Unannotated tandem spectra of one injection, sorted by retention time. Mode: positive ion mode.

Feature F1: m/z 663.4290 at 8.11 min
117.0905 25
157.1188 22
175.1362 24
233.1711 20
325.2056 43
363.1451 23
375.1928 21
383.1790 19
433.2402 27
627.9239 32
634.4276 70
634.9323 37
661.4580 28
663.4283 999

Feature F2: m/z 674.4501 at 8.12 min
103.0384 336
147.0641 999
197.1157 330
205.1052 467
233.1679 354
303.1396 422
360.1784 333
361.1842 684
419.2228 852
477.2673 614
535.3086 639
593.3508 437
651.3981 406
670.9351 336

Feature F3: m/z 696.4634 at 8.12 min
103.0382 643
117.0903 790
157.1224 570
187.1211 790
233.1779 542
303.2277 999
330.1509 525
389.2431 829
505.2337 559
521.2972 795
579.3309 575
663.9351 542
693.4311 643
694.4258 762

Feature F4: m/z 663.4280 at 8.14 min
117.0924 22
325.2111 17
333.2500 14
371.2446 14
375.1926 20
389.2412 16
574.3887 15
603.4006 14
612.3963 15
634.4240 53
634.9242 35
635.4307 17
661.4428 21
663.4286 999

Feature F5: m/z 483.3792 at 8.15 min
148.0836 109
189.1057 94
204.0883 94
249.0902 97
260.0452 124
325.1382 98
329.2050 163
332.6515 113
425.2841 95
436.2509 98
440.3046 95
481.3138 172
481.3698 183
483.3806 999

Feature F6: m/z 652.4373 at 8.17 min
87.0871 484
103.0395 536
117.0902 613
157.1219 679
337.2704 679
371.2295 644
375.1964 958
433.2461 999
434.4135 659
491.2792 896
505.3263 500
549.3278 659
596.3841 536
619.9033 927

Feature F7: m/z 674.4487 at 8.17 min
131.0706 578
327.2299 626
361.1815 536
389.2552 470
405.2488 572
419.2211 662
433.2637 494
535.3204 626
536.4211 470
557.8522 481
593.3563 999
616.0831 512
670.9436 560
672.7523 897

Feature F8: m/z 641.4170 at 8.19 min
79.0680 38
108.0872 34
175.1301 62
325.2107 51
331.2101 46
337.1957 44
337.2682 52
447.2527 34
581.3853 40
586.0386 49
612.4120 42
612.9187 71
613.4069 44
641.4137 999

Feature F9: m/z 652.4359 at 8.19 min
103.0395 999
117.0937 682
191.1279 532
317.1583 688
327.2294 855
331.2101 771
434.2460 532
447.2791 658
596.0462 796
596.3972 706
619.4036 538
649.4366 586
649.9066 826
650.4538 688

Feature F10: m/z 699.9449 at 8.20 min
117.0908 249
131.0723 210
133.0894 150
227.7977 140
318.6612 150
389.2522 161
644.7693 307
645.4523 150
663.4273 610
663.9317 233
664.4303 161
696.9247 181
698.4297 150
699.9400 999

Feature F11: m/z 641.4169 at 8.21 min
117.0903 39
233.1395 27
331.2124 28
389.2136 39
390.2560 32
447.2610 38
581.3772 28
581.7166 34
586.0433 35
603.9138 29
612.4142 107
612.9147 41
613.9172 28
641.4156 999

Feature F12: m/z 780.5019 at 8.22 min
108.0856 36
115.0753 48
117.0896 48
133.0890 21
175.1269 43
233.1776 22
367.2798 20
378.1718 22
384.2228 21
389.2526 23
461.3110 20
551.3824 21
751.4949 28
780.5018 999

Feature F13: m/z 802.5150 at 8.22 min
95.0861 29
103.0385 56
117.0935 57
133.1044 33
137.1111 31
202.1024 49
233.1715 29
325.1994 31
331.2030 36
537.3041 35
653.3712 52
769.4688 44
774.0211 44
802.5172 999

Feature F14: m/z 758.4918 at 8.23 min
99.0791 46
108.1079 28
117.0911 41
157.1050 52
157.1225 37
175.1297 55
244.1609 28
289.2006 28
331.2112 31
333.1616 35
392.2054 27
623.3634 33
755.4577 37
758.4874 999

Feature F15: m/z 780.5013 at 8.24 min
99.0789 21
101.0984 22
117.0915 26
186.1217 20
233.1782 23
313.1918 27
319.1322 25
377.1775 28
609.3373 22
639.4200 20
738.5068 22
751.4914 25
752.5029 23
780.5020 999

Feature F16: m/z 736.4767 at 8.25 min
87.0461 34
108.0848 31
117.0929 25
157.1225 39
175.1340 46
205.1405 27
347.1648 25
399.1769 25
485.3695 25
634.7812 29
674.1041 25
707.4669 32
707.9738 24
736.4746 999

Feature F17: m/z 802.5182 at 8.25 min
108.0830 68
119.0733 52
157.1000 62
158.9578 50
175.1313 84
255.0556 50
389.1364 54
389.2511 74
439.2209 52
503.3185 52
769.5153 73
770.4639 55
774.5820 58
802.5146 999

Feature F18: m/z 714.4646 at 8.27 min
101.0617 23
117.0907 29
233.1727 26
255.1539 18
330.8868 23
419.2209 19
429.3279 19
445.7316 16
533.9193 15
685.4526 24
685.4727 29
685.9564 21
711.4201 28
714.4609 999

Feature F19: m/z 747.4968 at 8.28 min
103.0373 482
115.0756 666
175.1329 457
191.0932 568
331.2119 482
333.1491 773
391.1925 687
507.2820 564
565.3160 764
682.4299 440
714.9564 452
739.4493 909
744.4633 999
744.9686 820

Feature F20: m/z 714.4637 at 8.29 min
87.0445 14
103.0385 10
108.0854 15
117.0893 11
147.0685 12
175.1352 22
419.2172 15
448.3125 10
678.4390 14
685.4548 21
685.9609 19
686.4620 17
709.4395 10
714.4627 999

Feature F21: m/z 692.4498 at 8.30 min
99.0816 26
103.0399 35
108.0839 45
117.0916 23
175.1326 30
233.1750 28
331.2082 17
449.2053 17
505.3332 24
634.7429 19
635.0895 24
663.4449 18
663.9364 20
692.4492 999

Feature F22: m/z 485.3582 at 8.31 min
186.0864 141
209.0886 186
215.0872 124
216.9279 139
257.1202 139
324.9341 124
333.2502 161
351.2177 130
361.1914 195
374.1771 124
426.2935 130
427.2956 126
456.1928 122
485.3604 999

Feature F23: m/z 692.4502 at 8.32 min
99.0792 17
103.0383 14
115.0742 14
117.0943 25
175.1339 13
233.1743 14
375.1996 30
491.2904 15
626.7579 13
630.7480 13
635.7432 14
663.4471 37
663.9385 32
692.4495 999

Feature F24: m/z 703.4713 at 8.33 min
87.0482 412
103.0405 922
157.1339 703
175.1326 888
226.9533 420
233.1716 442
361.1785 999
419.2246 600
477.2744 793
535.3090 699
593.3493 579
651.3939 733
659.2910 514
700.9462 437

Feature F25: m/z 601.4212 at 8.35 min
117.0929 321
157.1123 299
255.1566 354
301.2115 346
313.2033 314
331.2130 496
371.2286 408
389.2498 999
487.3165 510
505.3397 379
545.3691 460
562.3642 325
599.0164 317
599.3452 423

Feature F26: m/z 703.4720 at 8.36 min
117.0914 496
226.9532 347
233.1752 433
313.1997 367
416.2577 398
419.2257 402
593.3481 519
639.0884 375
645.0803 445
651.3869 531
659.2875 999
699.4368 359
699.9384 539
700.4467 343

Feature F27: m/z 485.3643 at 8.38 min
183.1038 33
233.0751 46
245.9309 33
328.2318 38
331.2570 32
421.2560 40
437.2694 32
439.1421 34
469.2440 46
469.5545 41
482.3788 32
483.3839 92
483.5718 35
485.3645 999

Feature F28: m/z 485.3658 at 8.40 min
90.0837 41
154.0297 45
218.0739 45
224.1188 33
229.9598 39
255.2301 35
341.1721 35
373.2246 54
380.0611 32
409.2817 34
483.2505 38
483.3187 53
483.3580 68
485.3625 999

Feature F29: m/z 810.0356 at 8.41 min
99.0789 33
157.1043 24
175.1371 33
179.0992 21
187.1505 23
291.2215 33
325.1888 21
391.1990 30
445.2775 21
609.3505 26
780.5275 24
780.9611 23
784.4709 23
810.0346 999

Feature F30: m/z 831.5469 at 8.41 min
103.0401 38
162.0438 35
166.1284 37
186.1251 37
403.1953 34
505.3469 35
526.3807 40
577.5078 34
595.3396 47
735.1591 38
799.5035 38
801.2358 34
803.0432 34
831.5443 999

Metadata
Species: Mus musculus
MS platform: maXis
Sample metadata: treatment: drinking water only (control); treatment stage: Post-treatment; material: feces; time: day after treatment: d12; method: C18 reverse phase, positive ESI LC-MS/MS
Repository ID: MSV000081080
